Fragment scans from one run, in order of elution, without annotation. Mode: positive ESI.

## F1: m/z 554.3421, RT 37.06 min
207.115 999
519.336 629
221.120 231
537.465 200
536.537 122
441.285 110
311.265 95
325.223 94
117.066 67
128.991 63

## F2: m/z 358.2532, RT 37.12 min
358.253 999
358.369 113
358.320 14
357.390 13
358.303 13
358.157 10
358.142 8
358.078 6
358.119 6
358.424 5

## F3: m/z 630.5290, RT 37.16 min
519.449 999
518.438 288
476.474 110
477.434 96
613.560 54
545.520 33
502.542 30
616.580 26
475.441 24
433.311 23

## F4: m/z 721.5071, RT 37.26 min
184.073 999
623.481 62
185.077 56
601.522 43
142.947 39
464.221 33
235.093 29
136.139 29
557.720 27
171.089 27

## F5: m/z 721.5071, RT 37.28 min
623.603 999
703.457 711
606.697 608
704.480 384
661.542 334
597.581 329
571.530 288
663.732 203
636.776 171
678.508 155

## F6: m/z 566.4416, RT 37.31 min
548.457 999
549.456 965
369.381 584
530.438 324
531.351 261
481.245 256
506.588 254
509.409 184
508.538 129
207.127 120

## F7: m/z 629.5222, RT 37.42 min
629.522 999
517.398 330
431.337 177
543.462 77
475.399 69
487.400 27
461.335 24
614.498 15
363.275 14
557.479 8

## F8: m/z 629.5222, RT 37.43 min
517.442 999
431.405 204
543.528 175
487.454 77
475.508 65
461.387 55
518.180 37
364.317 33
599.554 24
500.546 17

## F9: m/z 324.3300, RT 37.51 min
307.384 999
306.200 796
254.311 632
289.324 452
212.240 405
226.287 403
264.222 270
279.229 254
86.054 244
205.172 143

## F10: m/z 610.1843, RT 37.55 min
355.070 999
285.010 339
221.084 260
299.062 245
239.095 202
149.045 199
281.051 134
400.985 129
418.995 102
415.037 97

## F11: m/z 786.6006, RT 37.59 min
183.975 999
601.558 229
768.530 103
522.481 66
727.566 51
769.568 47
504.445 42
461.185 42
701.469 38
433.189 37

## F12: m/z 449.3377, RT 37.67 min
431.348 999
389.253 190
432.382 166
391.378 144
433.247 100
414.326 72
349.409 70
403.289 65
393.372 55
345.056 53

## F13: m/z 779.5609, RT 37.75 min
681.658 999
761.398 699
762.500 641
721.619 585
719.456 437
720.597 388
705.479 290
659.282 247
694.877 168
451.280 127

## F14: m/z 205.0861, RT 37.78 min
149.132 999
135.116 814
121.101 774
163.112 754
203.086 736
191.244 573
111.085 524
173.940 484
94.108 471
121.124 450

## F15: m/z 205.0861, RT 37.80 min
149.078 999
187.167 723
135.120 323
163.129 288
177.064 233
144.160 162
121.130 153
188.211 149
176.219 93
203.164 65

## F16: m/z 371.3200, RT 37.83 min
259.161 999
241.150 266
128.987 235
146.973 192
353.400 139
355.086 117
111.080 38
354.395 27
283.099 25
315.188 22

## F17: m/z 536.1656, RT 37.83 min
299.062 999
281.052 523
149.045 478
415.037 448
344.977 195
359.029 156
167.056 153
223.064 101
221.084 90
341.018 73

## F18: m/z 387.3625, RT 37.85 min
387.366 999
95.086 412
109.101 392
149.132 286
123.117 281
287.274 269
121.101 258
161.133 218
135.117 217
107.086 209

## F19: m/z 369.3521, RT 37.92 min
369.357 999
243.173 941
233.224 617
161.072 577
257.299 550
287.310 542
175.180 524
189.137 512
215.151 494
203.130 480

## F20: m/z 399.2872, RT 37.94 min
299.163 999
381.345 376
255.129 165
353.380 160
199.018 152
352.381 120
207.141 62
343.184 59
273.211 51
340.339 37

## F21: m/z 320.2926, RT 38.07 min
302.262 999
301.301 732
303.145 519
278.228 309
246.171 165
248.096 122
211.012 120
262.171 107
216.031 91
193.790 72

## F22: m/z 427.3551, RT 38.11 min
269.119 999
409.277 661
315.306 456
185.025 260
410.273 224
287.235 212
367.317 176
371.323 156
129.065 125
297.254 121

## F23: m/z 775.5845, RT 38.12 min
184.073 999
185.077 131
478.247 69
186.075 32
756.315 31
546.048 27
386.450 27
694.273 26
746.553 26
501.197 26

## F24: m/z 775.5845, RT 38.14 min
757.663 999
399.425 718
184.092 529
478.357 505
677.791 488
655.631 371
715.711 346
716.520 319
739.332 318
732.127 314

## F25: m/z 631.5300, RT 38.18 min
519.458 999
518.465 463
545.531 138
433.363 109
432.356 103
517.417 69
477.519 56
476.449 48
489.467 46
613.602 44

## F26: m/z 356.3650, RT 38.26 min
338.366 999
339.291 379
295.346 130
301.191 106
268.010 81
328.337 79
296.306 79
103.992 62
321.330 57
314.119 51

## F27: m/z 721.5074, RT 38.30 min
184.073 999
185.076 75
623.490 60
146.982 42
551.335 34
697.496 30
677.864 30
530.500 29
249.954 29
539.232 28

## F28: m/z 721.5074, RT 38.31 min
703.537 999
623.473 924
704.513 905
606.665 710
184.060 702
601.361 678
663.827 539
661.393 517
597.566 435
702.776 369

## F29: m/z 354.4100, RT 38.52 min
336.311 999
103.033 640
175.172 638
337.202 611
295.189 301
267.079 212
199.907 150
294.185 88
308.330 73
270.144 58

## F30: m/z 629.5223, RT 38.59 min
629.522 999
431.337 803
517.398 617
475.399 449
543.462 193
363.274 147
461.334 71
487.399 71
140.107 61
388.282 58

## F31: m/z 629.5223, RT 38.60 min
517.467 999
431.395 220
543.632 149
487.559 85
475.472 49
461.422 48
611.582 39
358.128 37
612.560 33
518.068 31

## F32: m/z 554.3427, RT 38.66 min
207.057 999
519.337 602
537.431 367
536.524 287
221.047 207
311.179 126
441.225 110
325.186 77
535.795 61
117.016 57

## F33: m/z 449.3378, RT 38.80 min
431.355 999
432.380 189
389.438 157
391.399 122
433.308 78
405.343 65
305.116 64
413.409 62
193.205 59
386.769 55

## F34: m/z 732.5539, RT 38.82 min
184.020 999
714.578 129
715.687 110
547.521 54
674.057 34
647.256 32
697.483 28
591.837 25
674.883 24
185.070 22

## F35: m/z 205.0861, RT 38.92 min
135.116 999
149.132 966
121.101 896
177.127 815
187.111 770
187.926 734
162.931 608
106.887 576
102.900 527
187.799 492

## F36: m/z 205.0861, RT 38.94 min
149.146 999
163.115 404
147.154 305
135.135 293
171.210 223
188.103 112
202.238 105
143.127 87
121.151 87
57.024 79

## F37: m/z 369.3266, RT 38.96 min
351.319 999
327.093 193
281.153 155
243.225 126
309.344 126
270.337 89
352.290 80
333.385 77
215.179 63
310.692 60

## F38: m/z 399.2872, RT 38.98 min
299.194 999
381.384 291
199.080 151
255.268 122
353.373 78
339.289 31
273.273 25
299.976 24
243.207 22
343.375 22

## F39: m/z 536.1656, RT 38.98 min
299.062 999
149.045 599
281.051 546
344.977 332
415.037 196
167.056 189
359.029 132
221.084 107
223.064 80
225.043 80

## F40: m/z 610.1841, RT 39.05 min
355.070 999
285.010 274
221.084 242
299.062 224
239.095 171
149.045 157
281.051 123
415.037 101
400.985 100
418.995 79

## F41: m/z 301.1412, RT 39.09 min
283.353 999
240.256 429
133.148 142
231.182 111
209.198 107
293.204 104
135.101 88
132.143 83
223.175 67
239.207 64

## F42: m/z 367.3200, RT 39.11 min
349.294 999
331.376 277
191.184 123
283.312 112
350.150 110
307.304 97
297.280 97
254.268 81
279.322 76
123.157 73

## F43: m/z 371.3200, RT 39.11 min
353.361 999
195.036 141
111.044 96
129.055 78
101.060 45
116.968 38
329.363 29
102.092 26
325.358 18
107.117 14

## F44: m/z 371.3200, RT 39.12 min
353.391 999
259.194 516
128.990 143
241.163 118
147.038 108
255.236 94
355.229 94
227.199 84
315.373 35
111.149 25

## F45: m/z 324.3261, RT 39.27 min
324.331 999
306.347 223
307.343 99
226.229 71
254.295 71
184.224 57
264.228 44
282.176 39
278.221 38
293.323 33

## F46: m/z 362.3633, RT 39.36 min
345.280 999
344.270 653
327.288 141
320.303 123
307.236 87
302.213 83
326.243 73
261.324 59
157.102 58
299.248 57

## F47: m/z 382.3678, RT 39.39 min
322.347 999
382.372 918
282.316 721
323.331 665
364.358 377
113.060 147
352.357 136
95.085 129
354.374 128
109.101 126

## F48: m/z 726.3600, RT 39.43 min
627.613 999
666.568 975
667.634 767
628.617 659
708.547 260
709.499 172
605.759 140
641.305 120
668.439 119
606.786 112

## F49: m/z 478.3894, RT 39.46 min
300.339 999
460.448 409
461.298 323
419.305 66
418.361 46
432.457 43
443.486 42
371.217 39
393.151 36
391.325 35

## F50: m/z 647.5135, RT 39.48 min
184.033 999
629.529 218
647.507 125
630.529 38
589.500 25
587.555 24
184.794 24
591.448 16
562.685 16
611.589 12

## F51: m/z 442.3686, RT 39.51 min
369.224 999
313.141 333
424.409 236
425.442 186
330.334 133
357.283 97
367.871 63
131.052 46
329.316 43
383.279 37

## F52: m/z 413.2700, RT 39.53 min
395.402 999
301.189 691
279.266 324
394.432 252
353.333 207
357.385 185
255.264 166
269.285 162
396.409 158
340.404 143

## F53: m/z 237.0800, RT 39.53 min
116.968 999
195.036 832
134.979 103
105.034 40
152.989 36
117.070 23
219.080 14
159.044 10

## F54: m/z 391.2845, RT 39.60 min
279.118 999
149.001 914
113.068 274
261.115 175
167.046 168
71.084 133
373.277 91
331.304 12
251.112 11
335.355 11

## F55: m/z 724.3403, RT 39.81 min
625.586 999
626.609 663
706.689 342
599.673 197
604.627 135
600.650 134
707.585 125
705.870 87
603.620 82
681.616 75

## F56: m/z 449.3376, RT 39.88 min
431.435 999
432.435 299
413.449 104
390.832 73
365.209 71
403.378 69
335.242 65
165.182 46
289.271 46
433.283 43

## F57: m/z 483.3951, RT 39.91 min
213.109 999
123.041 660
447.193 649
446.176 632
133.086 616
181.081 606
106.885 560
218.760 534
109.101 528
256.948 522

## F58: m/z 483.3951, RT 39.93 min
465.421 999
466.348 705
423.330 334
447.328 246
475.130 211
427.370 192
399.160 186
464.771 167
425.423 161
448.387 114

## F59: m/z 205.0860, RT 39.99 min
135.116 999
121.101 944
149.132 717
167.871 704
162.928 673
134.116 639
177.091 633
123.079 589
164.920 564

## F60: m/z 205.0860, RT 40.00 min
149.084 999
187.158 587
203.172 223
188.127 206
135.116 197
145.029 184
177.177 168
91.009 110
159.126 100
161.193 81

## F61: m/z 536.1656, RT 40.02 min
299.062 999
281.051 543
149.045 453
415.037 438
344.976 198
167.056 161
359.029 160
223.064 104
221.084 103
239.095 74

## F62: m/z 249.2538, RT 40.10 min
132.087 999
118.084 302
231.147 127
207.186 27
232.148 23
189.121 23
161.148 19
175.126 18
221.223 18
123.122 18

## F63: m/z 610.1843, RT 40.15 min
355.070 999
285.010 277
221.084 242
299.062 215
239.095 173
149.045 159
281.051 117
400.985 95
415.037 94
418.995 91

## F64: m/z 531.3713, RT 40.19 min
513.477 999
475.316 518
514.319 259
473.407 183
495.453 177
512.771 175
487.373 162
486.462 150
438.791 144
485.371 144

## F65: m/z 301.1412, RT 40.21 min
283.308 999
245.218 361
241.230 265
284.276 264
175.143 255
181.029 217
243.206 198
227.191 149
235.262 141
231.280 100

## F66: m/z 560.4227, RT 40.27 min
542.398 999
543.421 918
473.430 358
502.437 237
504.475 237
475.278 207
501.326 171
500.339 170
524.353 137
419.333 109

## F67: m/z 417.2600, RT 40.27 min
361.193 999
305.131 141
417.255 133
132.138 34
117.070 19

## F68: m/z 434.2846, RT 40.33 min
311.213 999
105.104 252
235.130 233
417.353 150
416.403 124
322.974 106
233.185 104
321.079 35
328.232 34
349.252 19

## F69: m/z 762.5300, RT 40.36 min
577.588 999
183.998 324
744.678 161
184.988 70
463.408 44
745.479 43
435.261 41
507.252 34
506.344 34
677.763 32

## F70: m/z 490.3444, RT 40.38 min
472.491 999
473.441 777
455.385 303
454.325 168
417.361 159
430.341 156
427.221 151
405.151 143
419.502 140
402.267 125

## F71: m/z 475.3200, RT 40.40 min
363.199 999
419.262 996
362.196 660
475.324 316
418.259 291
361.192 113
306.135 29
307.136 27
305.132 15
109.101 14

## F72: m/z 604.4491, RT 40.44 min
587.468 999
586.553 956
132.126 634
568.522 189
342.357 164
266.264 161
530.442 158
562.142 151
543.495 138
519.500 132

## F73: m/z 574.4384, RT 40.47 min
556.521 999
557.469 526
473.409 475
516.503 351
555.865 321
539.384 303
519.377 200
489.467 199
538.395 191
511.255 186

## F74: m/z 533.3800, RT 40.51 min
515.541 999
474.389 981
473.512 937
475.390 280
516.461 255
514.669 247
487.440 225
489.460 173
403.384 142
413.393 135

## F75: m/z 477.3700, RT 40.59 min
459.430 999
460.350 730
421.379 416
420.395 246
419.322 176
441.196 90
387.446 85
431.500 73
417.044 71
357.382 64

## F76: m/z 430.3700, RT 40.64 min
320.947 999
318.953 588
413.329 561
311.343 457
412.484 355
342.071 354
395.101 121
341.041 121
343.135 104
319.960 100

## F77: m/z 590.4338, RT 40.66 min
280.109 999
573.471 790
311.219 448
572.524 328
278.150 56
396.182 46
395.261 45
530.596 41
555.350 37
425.437 37

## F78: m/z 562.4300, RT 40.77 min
544.516 999
545.432 626
475.442 317
502.505 254
526.489 217
527.292 204
543.682 169
362.055 157
504.374 144
473.520 131

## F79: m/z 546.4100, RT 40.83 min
529.456 999
473.364 670
528.502 346
511.404 92
490.368 77
486.080 74
527.862 72
461.439 63
472.334 50
487.219 49

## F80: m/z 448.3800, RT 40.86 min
164.105 999
328.402 388
430.472 271
105.091 93
431.524 80
310.326 70
164.860 54
432.259 37
146.186 30
336.337 24

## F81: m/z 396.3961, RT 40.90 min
378.337 999
396.394 604
379.383 406
284.317 243
350.426 178
338.354 108
337.292 97
361.294 77
298.344 72
353.262 68

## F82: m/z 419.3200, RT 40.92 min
149.023 999
363.200 291
117.070 139
362.201 70
307.137 65
306.135 62
361.183 30
365.197 27
417.243 27
360.840 26

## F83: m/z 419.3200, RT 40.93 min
275.042 999
127.027 792
293.139 685
363.157 293
85.055 211
401.328 107
362.203 100
71.089 100
148.924 54
373.400 45

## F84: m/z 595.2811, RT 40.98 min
578.162 999
239.208 247
322.067 153
576.763 56
535.558 37
539.455 18
371.004 16
537.440 15
579.262 14
521.527 14

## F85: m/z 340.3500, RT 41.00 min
323.362 999
305.345 515
322.362 280
304.368 116
324.191 31
241.284 28
213.203 26
255.283 22
242.247 22
283.310 17

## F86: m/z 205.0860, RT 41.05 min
135.117 999
149.133 815
187.111 770
121.101 629
163.112 576
203.085 436
162.929 417
177.091 383
145.888 362
150.865 313

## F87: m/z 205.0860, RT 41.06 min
149.106 999
187.149 533
163.172 418
145.054 327
123.122 157
135.129 121
201.089 79
146.978 49
195.997 31
96.090 21

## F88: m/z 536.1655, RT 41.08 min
299.062 999
281.051 509
149.045 479
415.036 414
344.976 197
167.055 167
359.028 145
223.063 93
221.084 93
341.018 81

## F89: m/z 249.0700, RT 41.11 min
132.109 999
118.076 240
231.230 172
221.206 30
161.108 28
176.163 27
191.198 22
189.126 20
149.141 16
179.097 16

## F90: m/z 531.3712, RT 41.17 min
513.410 999
475.373 424
514.501 343
496.067 257
512.505 204
459.561 195
385.309 190
487.445 177
400.402 155
341.191 148

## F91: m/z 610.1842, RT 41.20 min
285.010 999
355.070 759
299.062 509
149.045 480
221.084 479
239.095 331
281.051 247
400.985 225
418.995 192
344.976 170

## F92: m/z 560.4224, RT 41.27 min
543.355 999
542.503 896
499.481 410
502.557 402
517.327 318
525.494 200
474.963 185
473.480 182
500.471 180
541.527 178

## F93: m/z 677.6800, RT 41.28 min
184.073 999
185.078 46
621.365 41
410.141 38
233.232 37
437.152 36
106.004 34
343.126 33
516.981 32
423.374 31

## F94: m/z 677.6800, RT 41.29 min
339.316 999
340.318 530
338.340 523
661.536 183
659.500 140
619.448 71
184.072 54
592.228 48
617.555 40
660.395 37

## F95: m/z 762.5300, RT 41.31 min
577.616 999
184.023 615
744.659 156
184.974 88
745.749 75
507.206 58
702.637 37
186.146 33
726.792 30
675.635 27

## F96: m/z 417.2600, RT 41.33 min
361.193 999
417.255 490
305.130 316
132.138 77
109.101 44
249.067 37
95.086 35
133.065 33
91.054 27
105.070 22

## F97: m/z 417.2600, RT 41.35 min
361.263 999
399.382 134
239.249 78
381.315 69
375.369 42
400.421 40
398.681 22
357.324 18
179.174 17
255.262 17

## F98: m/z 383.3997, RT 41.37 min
365.331 999
281.254 282
366.355 224
323.289 188
299.272 137
337.389 99
347.362 91
309.175 85
295.251 80
341.374 80

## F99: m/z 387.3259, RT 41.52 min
201.119 999
369.189 261
370.367 254
219.179 108
173.085 92
331.275 66
329.069 44
267.324 43
351.389 40
202.211 36

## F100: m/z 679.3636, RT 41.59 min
184.073 999
379.283 226
323.256 172
133.086 122
247.207 59
291.234 52
165.092 50
185.079 48
357.301 46
242.055 46

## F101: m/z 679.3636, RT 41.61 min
661.529 999
662.610 857
619.397 187
660.673 184
184.086 160
379.344 152
623.484 146
594.428 96
535.325 92
620.516 82

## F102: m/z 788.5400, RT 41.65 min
603.601 999
183.986 189
461.321 107
435.191 85
771.532 51
770.482 45
184.988 14
433.199 12
604.760 12
463.376 11

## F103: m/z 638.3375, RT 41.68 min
582.320 999
621.429 664
620.481 519
629.804 192
580.318 178
581.475 165
575.249 111
603.539 97
281.137 92
503.488 75

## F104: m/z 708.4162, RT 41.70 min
690.534 999
691.559 794
183.998 719
610.706 351
652.143 348
609.514 272
371.196 258
632.487 258
588.471 254
664.176 220

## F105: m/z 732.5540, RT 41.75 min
184.012 999
673.574 229
547.604 156
715.571 131
714.525 122
672.652 97
713.512 47
647.531 45
634.661 42
674.647 39

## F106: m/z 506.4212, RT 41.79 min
488.443 999
489.422 500
471.366 123
497.809 101
421.175 94
297.318 90
446.146 78
419.061 69
490.123 68
389.231 60

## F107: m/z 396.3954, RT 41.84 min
378.378 999
323.359 806
379.362 473
336.317 442
338.304 159
337.246 144
368.392 120
324.394 119
322.298 84
309.277 75

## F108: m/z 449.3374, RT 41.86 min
431.364 999
389.383 160
391.324 150
432.293 143
413.341 94
403.406 84
393.339 78
407.355 57
140.161 56
328.790 56

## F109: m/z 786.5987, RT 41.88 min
184.039 999
601.657 147
768.808 48
184.820 35
728.583 32
768.102 32
727.693 32
504.573 25
769.564 22
522.409 16

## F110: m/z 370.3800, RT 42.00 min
352.348 999
353.283 312
314.298 219
325.354 171
282.152 141
296.305 126
342.332 109
340.357 100
327.173 86
328.205 84

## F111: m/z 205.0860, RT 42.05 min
188.164 999
135.117 990
149.132 773
163.110 766
121.101 741
203.086 706
147.918 561
106.885 507
117.915 438
100.016 428

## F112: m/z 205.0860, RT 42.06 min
149.095 999
187.179 588
135.121 425
177.117 187
188.177 145
123.122 125
121.838 114
83.100 85
169.084 62
121.117 53

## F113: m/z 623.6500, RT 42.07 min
511.191 999
435.160 599
336.181 460
272.209 426
434.158 421
510.186 412
337.181 370
280.117 332
271.206 304
279.115 300

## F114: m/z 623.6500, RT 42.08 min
312.345 999
567.381 335
511.294 117
313.036 77
566.424 69
510.339 51
336.233 35
337.273 28
605.468 24
435.299 22

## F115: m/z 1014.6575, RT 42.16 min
528.636 999
852.688 536
690.673 371
1014.645 307
510.560 213
996.844 153
951.466 75
955.179 66
851.758 65
938.795 58

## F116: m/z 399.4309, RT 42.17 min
299.172 999
381.350 263
255.124 214
199.045 150
273.199 83
382.357 64
321.162 59
353.416 50
129.105 44
300.307 36

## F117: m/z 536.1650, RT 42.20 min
299.062 999
281.051 517
149.045 479
415.037 466
344.977 207
359.029 163
167.056 160
223.064 100
221.085 96
239.095 69

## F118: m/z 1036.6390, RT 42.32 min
874.773 999
875.745 536
527.321 39

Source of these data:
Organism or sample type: Homo sapiens
Instrument: LTQ Orbitrap Velos
Run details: method: lipidomics, positive mode, LC-MS/MS, LTQ Orbitrap Velos; material: primary human airway epithelial cells; extract: MPLEx chloroform/methanol, lipid phase; treatment: icMERS-CoV infection; time: 36 h
Study: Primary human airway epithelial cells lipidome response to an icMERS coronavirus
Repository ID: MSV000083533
